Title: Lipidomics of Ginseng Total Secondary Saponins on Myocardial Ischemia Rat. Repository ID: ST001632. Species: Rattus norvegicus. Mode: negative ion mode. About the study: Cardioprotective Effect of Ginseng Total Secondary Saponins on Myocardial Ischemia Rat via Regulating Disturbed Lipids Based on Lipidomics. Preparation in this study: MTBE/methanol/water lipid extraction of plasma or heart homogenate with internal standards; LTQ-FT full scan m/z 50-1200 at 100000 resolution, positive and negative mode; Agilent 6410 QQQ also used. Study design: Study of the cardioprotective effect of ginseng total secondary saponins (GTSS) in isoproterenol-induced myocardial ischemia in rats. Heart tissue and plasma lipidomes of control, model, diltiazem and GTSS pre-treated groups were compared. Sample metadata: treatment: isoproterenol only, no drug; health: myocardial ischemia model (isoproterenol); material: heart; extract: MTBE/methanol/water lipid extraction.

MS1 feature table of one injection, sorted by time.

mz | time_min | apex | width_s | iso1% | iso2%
941.639 | 19.21 | 1.6e3 | 11 | - | -
677.498 | 19.25 | 1.6e3 | 20 | - | -
905.579 | 19.25 | 1.4e3 | 17 | - | -
855.584 | 19.28 | 1.9e3 | 45 | - | -
725.509 | 19.34 | 2.0e3 | 40 | - | -
762.513 | 19.36 | 1.9e3 | 7 | - | -
418.294 | 19.39 | 1.1e3 | 9 | - | -
828.570 | 19.43 | 1.8e3 | 25 | - | -
849.565 | 19.43 | 1.7e3 | 37 | - | -
828.570 | 19.72 | 1.9e3 | 34 | - | -
418.293 | 19.74 | 1.1e3 | 15 | - | -
875.599 | 19.77 | 1.2e3 | 9 | - | -
725.509 | 19.83 | 1.8e3 | 9 | - | -
737.484 | 19.83 | 9.6e2 | 15 | - | -
806.414 | 19.96 | 2.2e3 | 13 | - | -
762.514 | 19.98 | 2.1e3 | 13 | - | -
413.279 | 19.98 | 1.2e3 | 16 | - | -
855.584 | 20.01 | 2.3e3 | 13 | - | -
849.565 | 20.10 | 2.1e3 | 44 | - | -
855.584 | 20.36 | 2.3e3 | 13 | - | -
725.510 | 20.45 | 2.0e3 | 15 | - | -
600.390 | 20.45 | 1.7e3 | 20 | - | -
418.294 | 20.65 | 1.3e3 | 7 | - | -
677.498 | 20.76 | 1.6e3 | 20 | - | -
806.413 | 20.83 | 1.7e3 | 20 | - | -
855.584 | 20.85 | 1.5e3 | 17 | - | -
942.643 | 20.85 | 1.2e3 | 5 | - | -
919.499 | 20.87 | 1.5e3 | 16 | - | -
762.514 | 20.90 | 1.5e3 | 17 | - | -
849.565 | 21.05 | 2.4e3 | 9 | - | -
855.583 | 21.09 | 2.0e3 | 15 | - | -
941.639 | 21.18 | 1.4e3 | 8 | - | -
677.497 | 21.21 | 2.2e3 | 12 | - | -
725.510 | 21.23 | 1.9e3 | 9 | - | -
905.578 | 21.25 | 1.6e3 | 10 | - | -
600.391 | 21.38 | 1.3e3 | 22 | - | -
855.584 | 21.40 | 2.4e3 | 30 | - | -
806.413 | 21.40 | 2.1e3 | 10 | - | -
736.480 | 21.43 | 2.7e3 | 19 | - | -
418.294 | 21.74 | 1.3e3 | 17 | - | -
677.498 | 21.80 | 1.9e3 | 25 | - | -
806.414 | 21.87 | 2.0e3 | 28 | - | -
849.566 | 21.98 | 1.7e3 | 20 | - | -
828.570 | 22.07 | 2.1e3 | 16 | - | -
967.665 | 22.13 | 1.8e3 | 17 | - | -
940.647 | 22.16 | 2.0e3 | 44 | - | -
713.451 | 22.27 | 9.9e2 | 9 | - | -
828.571 | 22.33 | 1.8e3 | 21 | - | -
725.509 | 22.44 | 2.3e3 | 20 | - | -
905.578 | 22.74 | 1.7e3 | 13 | - | -
806.414 | 22.82 | 1.9e3 | 32 | - | -
418.293 | 22.85 | 1.6e3 | 16 | - | -
600.391 | 22.91 | 1.4e3 | 9 | - | -
742.499 | 22.96 | 1.7e3 | 25 | - | -
849.565 | 22.98 | 2.0e3 | 37 | - | -
919.495 | 23.02 | 1.5e3 | 7 | - | -
855.584 | 23.15 | 2.6e3 | 19 | - | -
836.562 | 23.26 | 1.0e3 | 13 | - | -
413.279 | 23.29 | 1.0e3 | 17 | - | -
677.497 | 23.31 | 1.7e3 | 39 | - | -
762.514 | 23.33 | 1.5e3 | 10 | - | -
806.414 | 23.38 | 2.2e3 | 11 | - | -
792.495 | 23.42 | 1.4e3 | 7 | - | -
725.509 | 23.47 | 1.5e3 | 8 | - | -
600.391 | 23.49 | 1.7e3 | 25 | - | -
413.279 | 23.58 | 1.4e3 | 11 | - | -
855.583 | 23.60 | 1.7e3 | 13 | - | -
